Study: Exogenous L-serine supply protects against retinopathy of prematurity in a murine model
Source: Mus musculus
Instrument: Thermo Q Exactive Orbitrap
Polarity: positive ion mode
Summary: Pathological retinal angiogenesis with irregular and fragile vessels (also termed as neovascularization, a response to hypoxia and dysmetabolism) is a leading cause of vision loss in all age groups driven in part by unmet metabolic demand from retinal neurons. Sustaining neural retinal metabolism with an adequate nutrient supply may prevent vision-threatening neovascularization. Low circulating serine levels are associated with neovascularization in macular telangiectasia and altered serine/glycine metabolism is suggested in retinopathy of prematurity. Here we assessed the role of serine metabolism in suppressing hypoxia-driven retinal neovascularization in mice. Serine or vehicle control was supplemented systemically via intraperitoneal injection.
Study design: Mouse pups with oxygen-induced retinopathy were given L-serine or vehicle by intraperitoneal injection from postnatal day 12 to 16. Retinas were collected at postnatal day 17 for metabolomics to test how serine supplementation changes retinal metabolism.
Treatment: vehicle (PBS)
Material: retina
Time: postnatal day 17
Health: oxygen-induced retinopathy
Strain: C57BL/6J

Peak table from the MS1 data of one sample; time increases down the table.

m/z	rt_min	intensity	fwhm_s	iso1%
216.062	12.39	5.0e4	8	-
237.015	12.39	4.8e4	8	-
144.950	12.39	3.5e4	55	-
125.090	12.39	2.5e4	14	-
176.961	12.41	1.7e5	22	-
280.963	12.41	1.5e5	15	-
336.893	12.41	9.4e4	11	-
416.859	12.41	7.9e4	10	-
136.021	12.41	4.6e4	11	-
183.098	12.41	3.4e4	26	-
420.896	12.41	3.2e4	8	-
228.231	12.41	2.4e4	14	-
112.051	12.43	2.5e5	12	-
200.997	12.43	1.6e5	21	-
170.057	12.43	1.4e5	14	-
256.927	12.43	1.4e5	14	-
378.070	12.43	9.1e4	8	-
303.047	12.43	6.2e4	8	-
338.341	12.43	4.6e4	19	-
218.983	12.43	4.5e4	15	-
163.071	12.43	4.4e4	10	-
125.076	12.43	3.7e4	10	-
360.060	12.43	3.7e4	8	-
335.063	12.43	3.4e4	5	-
198.027	12.45	2.7e5	8	-
245.060	12.45	1.7e5	8	-
147.010	12.45	9.5e4	23	-
105.954	12.45	7.6e4	22	-
264.039	12.45	6.2e4	8	-
149.023	12.45	5.3e4	57	-
203.138	12.45	3.8e4	10	-
357.212	12.45	3.7e4	13	-
316.893	12.45	3.6e4	15	-
490.009	12.45	3.4e4	13	-
396.860	12.45	2.8e4	5	-
176.037	12.45	2.6e4	5	-
131.967	12.45	2.5e4	5	-
165.049	12.45	2.4e4	6	-
414.116	12.47	7.7e4	5	-
205.081	12.47	5.6e4	18	-
102.128	12.47	3.6e4	15	-
69.901	12.47	2.5e4	8	-
146.027	12.49	4.1e4	12	-
125.000	12.52	2.6e5	8	-
102.055	12.52	2.4e5	10	-
158.044	12.52	2.2e5	8	-
343.053	12.52	1.8e5	8	-
451.166	12.52	1.8e5	7	-
263.086	12.52	1.6e5	8	-
82.066	12.52	1.2e5	7	-
190.118	12.52	1.2e5	9	-
136.039	12.52	1.1e5	6	-
631.169	12.52	9.1e4	6	-
241.081	12.52	8.9e4	9	-
436.166	12.52	4.9e4	7	-
84.059	12.52	4.7e4	18	-
115.549	12.52	4.0e4	30	-
145.014	12.52	3.6e4	15	-
684.378	12.52	3.2e4	8	-
168.068	12.55	2.8e5	25	-
98.984	12.55	2.5e5	15	-
484.116	12.55	2.5e5	13	12
86.097	12.55	1.4e5	8	-
269.076	12.55	1.1e5	8	-
245.076	12.55	6.8e4	6	-
305.194	12.55	6.3e4	8	-
69.900	12.55	5.4e4	9	-
332.155	12.55	5.2e4	13	-
148.093	12.55	5.1e4	7	-
88.467	12.55	4.8e4	13	-
100.655	12.55	4.6e4	13	-
78.365	12.55	4.6e4	22	-
296.065	12.55	4.3e4	6	-
134.009	12.55	4.3e4	21	-
131.081	12.55	3.7e4	10	-
127.087	12.55	3.7e4	18	-
629.098	12.55	3.5e4	14	-
69.034	12.55	3.3e4	13	-
462.203	12.55	2.9e4	17	-
86.822	12.55	2.4e4	14	-
280.091	12.57	2.4e5	7	-
362.082	12.57	1.0e5	9	-
284.105	12.57	7.7e4	7	-
342.112	12.57	6.8e4	10	-
84.743	12.57	6.6e4	8	-
240.099	12.57	6.3e4	9	-
104.126	12.57	4.2e4	11	-
140.010	12.57	4.0e4	10	-
410.140	12.57	3.9e4	10	-
256.973	12.57	3.5e4	9	-
69.874	12.57	2.4e4	28	-
114.055	12.57	2.4e4	14	-
259.106	12.60	2.8e5	13	-
360.122	12.60	5.6e4	10	-
188.037	12.60	5.2e4	30	-
157.275	12.60	4.4e4	9	-
266.122	12.60	4.3e4	11	-
69.900	12.60	4.1e4	22	-
191.065	12.60	4.1e4	7	-
91.055	12.60	2.9e4	49	-
684.391	12.60	2.9e4	14	-
92.659	12.60	2.4e4	29	-
146.149	12.62	2.2e5	12	-
84.742	12.62	6.4e4	17	-
78.366	12.62	5.3e4	9	-
264.118	12.62	4.5e4	5	-
389.178	12.62	3.5e4	10	-
97.029	12.62	2.8e4	17	-
88.858	12.62	2.7e4	17	-
130.097	12.64	8.6e4	13	-
277.138	12.64	6.9e4	8	-
134.045	12.64	6.3e4	25	-
170.096	12.64	5.8e4	29	-
207.123	12.64	5.1e4	60	-
166.062	12.64	4.3e4	9	-
88.468	12.64	4.0e4	31	-
177.099	12.64	3.7e4	13	-
122.029	12.64	2.6e4	27	-
727.121	12.67	2.0e5	7	25
170.092	12.67	8.8e4	19	-
442.042	12.67	5.0e4	11	-
137.045	12.67	4.7e4	37	-
92.047	12.67	4.5e4	9	-
100.656	12.67	4.1e4	25	-
546.044	12.67	3.7e4	12	-
141.138	12.67	3.5e4	29	-
117.075	12.67	3.3e4	19	-
386.046	12.69	1.6e5	11	-
135.030	12.69	1.0e5	9	-
81.045	12.69	8.5e4	31	-
147.114	12.69	8.3e4	11	-
522.007	12.69	5.6e4	11	-
153.053	12.69	3.4e4	5	-
348.069	12.69	3.2e4	11	-
288.118	12.69	2.9e4	9	-
78.334	12.69	2.7e4	12	-
260.171	12.69	2.5e4	14	-
93.045	12.71	1.7e5	12	-
157.073	12.71	1.1e5	11	-
217.154	12.71	7.9e4	14	-
334.123	12.71	7.7e4	7	-
316.078	12.71	5.7e4	8	-
164.090	12.71	5.4e4	14	-
402.020	12.71	5.4e4	11	-
291.117	12.71	5.3e4	5	-
138.599	12.71	4.5e4	8	-
100.056	12.71	4.2e4	18	-
132.964	12.71	3.4e4	27	-
82.053	12.71	3.0e4	7	-
84.064	12.71	2.8e4	15	-
90.491	12.71	2.4e4	11	-
132.105	12.73	1.9e5	10	-
278.124	12.73	1.6e5	11	-
164.084	12.73	1.6e5	11	-
89.068	12.73	1.1e5	9	-
361.181	12.73	1.0e5	11	-
79.043	12.73	8.6e4	9	-
111.068	12.73	4.7e4	8	-
117.076	12.73	3.8e4	7	-
112.087	12.73	3.1e4	29	-
130.086	12.73	2.8e4	34	-
405.160	12.76	8.0e4	7	-
163.061	12.76	4.8e4	9	-
102.072	12.76	4.4e4	19	-
334.034	12.76	3.9e4	11	-
263.073	12.76	3.0e4	7	-
156.042	12.78	1.2e5	15	-
95.061	12.78	1.1e5	17	-
76.028	12.78	7.8e4	11	-
76.052	12.78	7.0e4	12	-
156.112	12.78	6.9e4	12	-
263.086	12.78	4.0e4	12	-
110.093	12.78	3.3e4	8	-
145.608	12.78	3.0e4	9	-
111.055	12.80	1.3e5	14	-
221.979	12.80	3.9e4	11	-
117.066	12.80	3.0e4	8	-
254.938	12.80	2.8e4	15	-
684.384	12.80	2.7e4	8	-
353.873	12.80	2.6e4	12	-
261.036	12.82	2.1e5	10	-
325.118	12.82	5.3e4	11	-
84.081	12.82	5.0e4	12	-
133.083	12.82	4.1e4	8	-
125.000	12.82	3.9e4	10	-
129.102	12.82	3.4e4	20	-
145.604	12.82	3.4e4	5	-
72.056	12.85	1.4e5	11	-
100.051	12.85	1.3e5	10	-
73.040	12.85	7.0e4	8	-
299.084	12.85	4.7e4	8	-
73.064	12.85	3.8e4	11	-
249.071	12.85	3.1e4	9	-
100.656	12.85	3.0e4	18	-
575.070	12.85	2.8e4	7	-
121.966	12.87	9.0e4	51	-
444.030	12.87	8.6e4	7	-
260.076	12.87	6.5e4	11	-
127.098	12.87	6.4e4	31	-
241.030	12.87	5.7e4	15	-
214.070	12.87	4.7e4	10	-
336.068	12.87	3.9e4	10	-
346.040	12.87	3.7e4	8	-
590.088	12.87	3.7e4	7	-
250.987	12.87	3.4e4	16	-
168.065	12.87	2.7e4	7	-
278.062	12.87	2.7e4	7	-
147.114	12.87	2.4e4	8	-
198.052	12.89	1.8e5	10	-
238.037	12.89	9.0e4	11	-
238.044	12.89	8.4e4	11	-
350.154	12.89	6.0e4	14	-
225.015	12.89	3.7e4	7	-
309.128	12.89	3.6e4	15	-
283.018	12.89	2.6e4	14	-
254.018	12.89	2.6e4	7	-
127.039	12.91	4.6e4	11	-
173.020	12.91	2.5e4	8	-
176.961	12.94	1.3e5	9	-
136.061	12.96	1.3e5	53	-
336.139	12.96	1.3e5	11	14
192.032	12.96	7.1e4	16	-
204.086	12.96	5.3e4	7	-
418.154	12.96	2.6e4	20	-
508.002	12.98	9.1e4	11	18
101.060	12.98	7.9e4	15	-
388.180	12.98	5.5e4	8	-
138.055	12.98	4.1e4	19	-
85.029	12.98	3.1e4	15	-
146.027	12.98	2.9e4	18	-
365.104	12.98	2.7e4	9	-
172.096	12.98	2.6e4	20	-
186.185	12.98	2.5e4	37	-
241.129	13.00	1.9e5	12	14
248.075	13.00	1.7e5	7	-
161.130	13.00	1.2e5	14	14
131.081	13.00	7.3e4	11	-
338.075	13.00	6.5e4	7	-
360.149	13.00	5.4e4	16	-
125.076	13.00	3.1e4	23	-
384.114	13.00	2.4e4	19	-
132.066	13.03	7.6e4	15	-
160.170	13.05	2.5e5	11	-
164.008	13.05	1.9e5	28	-
220.003	13.05	1.6e5	18	-
130.061	13.05	1.5e5	8	-
343.011	13.05	1.4e5	19	-
213.123	13.05	6.2e4	27	-
243.026	13.05	3.1e4	14	-
484.142	13.05	2.8e4	5	-
482.196	13.05	2.7e4	8	-
424.063	13.07	1.6e5	13	-
244.039	13.07	8.0e4	14	-
367.047	13.07	5.9e4	11	-
84.056	13.07	2.6e4	11	-
116.071	13.09	2.6e5	16	-
70.066	13.09	2.2e5	10	-
266.122	13.09	1.9e5	12	11
104.089	13.09	1.1e5	6	-
466.020	13.09	7.5e4	15	-
176.060	13.09	6.3e4	8	-
159.040	13.09	5.6e4	8	-
177.099	13.09	5.4e4	12	-
133.097	13.09	4.5e4	10	-
565.082	13.09	3.8e4	8	-
115.087	13.12	1.3e5	10	-
114.055	13.12	9.0e4	10	-
248.112	13.12	5.8e4	11	-
141.065	13.12	4.4e4	8	-
97.076	13.12	3.6e4	10	-
355.018	13.14	1.5e5	9	-
160.097	13.14	1.4e5	11	-
744.081	13.14	1.3e5	8	22
305.026	13.14	8.0e4	22	-
142.056	13.14	4.6e4	14	-
160.073	13.14	4.1e4	6	-
128.070	13.14	3.7e4	22	-
249.071	13.14	3.7e4	8	-
319.119	13.14	3.5e4	12	-
220.999	13.14	3.5e4	18	-
404.024	13.14	2.8e4	18	-
589.028	13.14	2.8e4	11	-
372.544	13.16	8.1e4	10	-
69.899	13.16	4.1e4	11	-
88.466	13.16	3.8e4	15	-
100.656	13.16	3.2e4	12	-
89.786	13.16	2.8e4	12	-
245.089	13.19	1.5e5	11	-
198.084	13.19	7.5e4	10	-
69.023	13.19	5.8e4	13	-
105.054	13.19	5.4e4	15	-
105.954	13.19	5.2e4	20	-
165.992	13.19	4.5e4	12	-
84.745	13.19	3.9e4	9	-
87.268	13.19	3.7e4	9	-
629.103	13.19	3.2e4	12	-
195.122	13.19	2.9e4	35	-
78.335	13.19	2.7e4	15	-
422.977	13.19	2.7e4	19	-
207.018	13.21	1.4e5	11	-
209.016	13.21	6.7e4	11	-
221.978	13.21	4.1e4	13	-
100.656	13.21	3.6e4	13	-
78.367	13.21	3.4e4	9	-
88.468	13.21	3.2e4	12	-
479.048	13.21	2.8e4	9	-
115.547	13.21	2.8e4	18	-
226.476	13.21	2.7e4	16	-
214.058	13.21	2.6e4	11	-
684.392	13.21	2.6e4	7	-
338.029	13.23	2.1e5	11	-
82.066	13.23	1.2e5	12	-
78.365	13.23	5.9e4	11	-
389.131	13.23	5.8e4	12	-
441.093	13.23	5.5e4	7	-
282.117	13.23	5.1e4	9	-
88.467	13.23	5.1e4	11	-
179.981	13.23	4.4e4	18	-
103.780	13.23	4.2e4	8	-
104.363	13.23	4.1e4	11	-
157.274	13.23	3.8e4	11	-
120.966	13.23	3.8e4	18	-
183.043	13.23	3.7e4	13	-
67.615	13.23	3.0e4	9	-
115.548	13.23	3.0e4	11	-
87.718	13.23	2.8e4	14	-
187.170	13.23	2.8e4	19	-
86.821	13.23	2.8e4	10	-
78.334	13.23	2.7e4	14	-
130.086	13.23	2.7e4	8	-
446.185	13.26	8.0e4	9	18
271.131	13.26	5.8e4	16	-
78.366	13.26	5.1e4	15	-
134.009	13.26	3.6e4	15	-
905.907	13.26	3.2e4	15	-
69.900	13.26	2.9e4	12	-
157.276	13.26	2.7e4	14	-
84.214	13.26	2.4e4	8	-
103.778	13.28	3.6e4	12	-
104.365	13.28	3.4e4	11	-
299.969	13.28	3.2e4	16	-
105.954	13.30	5.3e4	24	-
365.104	13.30	4.7e4	8	-
132.049	13.30	4.4e4	13	-
111.075	13.30	2.5e4	17	-
455.018	13.32	3.3e4	8	-
263.086	13.32	3.1e4	13	-
465.050	13.34	4.7e4	9	-
245.076	13.34	2.8e4	12	-
198.123	13.34	2.5e4	17	-
449.076	13.36	1.1e5	9	12
298.052	13.36	6.0e4	9	-
241.985	13.36	2.7e4	14	-
431.101	13.39	2.2e5	8	11
119.085	13.39	2.5e4	59	-
444.030	13.41	9.3e4	8	-
606.082	13.41	9.2e4	8	19
268.103	13.41	2.7e4	12	-
84.045	13.43	1.7e5	14	-
120.065	13.43	1.7e5	12	-
145.013	13.43	3.4e4	38	-
405.008	13.45	6.6e4	8	-
598.067	13.45	3.3e4	8	-
352.116	13.45	2.5e4	8	-
98.984	13.47	2.2e5	5	-
132.065	13.47	3.2e4	81	-
104.051	13.50	8.2e4	16	-
318.176	13.50	5.3e4	14	-
190.060	13.50	2.5e4	9	-
246.079	13.52	1.1e5	18	-
325.091	13.52	7.7e4	8	-
284.032	13.52	6.1e4	8	-
342.016	13.52	3.8e4	12	-
347.073	13.52	3.3e4	7	-
166.025	13.52	2.9e4	8	-
222.028	13.54	1.8e5	13	-
389.120	13.54	7.4e4	9	-
385.058	13.54	6.9e4	8	-
198.088	13.54	3.7e4	23	-
363.998	13.54	3.5e4	8	-
487.072	13.54	3.0e4	6	-
192.032	13.56	4.1e4	110	-
103.076	13.56	3.7e4	89	-
575.087	13.56	3.1e4	8	-
108.056	13.59	1.1e5	54	-
166.062	13.59	7.5e4	9	-
451.142	13.59	5.1e4	16	-
462.196	13.59	4.3e4	17	-
88.466	13.59	3.8e4	23	-
432.219	13.59	3.6e4	10	-
100.655	13.59	3.4e4	18	-
183.897	13.59	3.1e4	17	-
226.475	13.59	2.5e4	19	-
202.976	13.61	7.1e4	27	-
162.087	13.61	6.3e4	9	-
78.364	13.61	5.8e4	10	-
88.465	13.61	4.9e4	10	-
84.744	13.61	4.6e4	10	-
69.899	13.61	4.5e4	10	-
116.107	13.61	4.0e4	29	-
